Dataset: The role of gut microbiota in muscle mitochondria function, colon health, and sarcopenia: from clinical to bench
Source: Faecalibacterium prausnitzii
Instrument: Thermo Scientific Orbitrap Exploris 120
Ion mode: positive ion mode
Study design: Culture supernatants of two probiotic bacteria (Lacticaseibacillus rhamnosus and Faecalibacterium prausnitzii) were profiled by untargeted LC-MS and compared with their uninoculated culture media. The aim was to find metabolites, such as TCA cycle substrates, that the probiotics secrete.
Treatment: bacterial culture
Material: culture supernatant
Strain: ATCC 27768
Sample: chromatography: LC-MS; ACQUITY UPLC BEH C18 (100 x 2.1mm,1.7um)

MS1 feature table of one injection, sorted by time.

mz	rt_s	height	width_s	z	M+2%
228.1	127	1.0e6	3	-	-
528.4	127	9.8e5	3	-	-
273.1	127	9.5e5	4	-	-
175.1	127	8.8e5	5	-	-
396.2	127	8.7e5	3	-	-
352.2	127	7.7e5	5	-	-
502.3	127	7.2e5	4	-	-
500.3	127	6.9e5	3	-	-
555.3	127	6.6e5	5	-	-
519.3	127	5.9e5	5	-	-
234.1	127	5.6e5	3	-	-
389.2	127	4.6e5	3	-	-
385.2	127	4.6e5	4	-	-
151.1	127	2.9e5	5	-	-
456.3	127	2.9e5	13	-	-
701.4	127	2.7e5	4	-	-
168.1	127	2.5e5	6	-	-
368.2	127	3.1e6	3	-	-
156.1	127	1.3e6	3	-	-
458.3	127	1.2e6	3	-	-
533.3	127	1.1e6	3	1	-
429.2	127	8.6e5	5	-	-
300.2	127	7.4e5	7	-	-
470.3	127	5.3e5	4	-	-
289.2	127	4.0e5	4	-	-
504.3	127	3.3e5	5	-	-
286.1	127	3.0e5	3	-	-
403.2	127	2.6e5	3	-	-
181.1	128	1.5e6	5	-	-
445.3	128	1.2e6	9	-	-
317.1	128	7.4e5	5	-	-
668.3	128	5.8e5	3	-	-
670.3	128	5.7e5	3	-	-
430.3	128	5.6e5	5	-	-
624.4	128	4.8e5	4	-	-
293.1	128	3.6e5	5	-	-
324.2	129	1.4e6	5	-	-
498.3	129	1.2e6	5	1	-
720.4	129	7.0e5	3	1	28
685.4	129	5.9e5	4	1	-
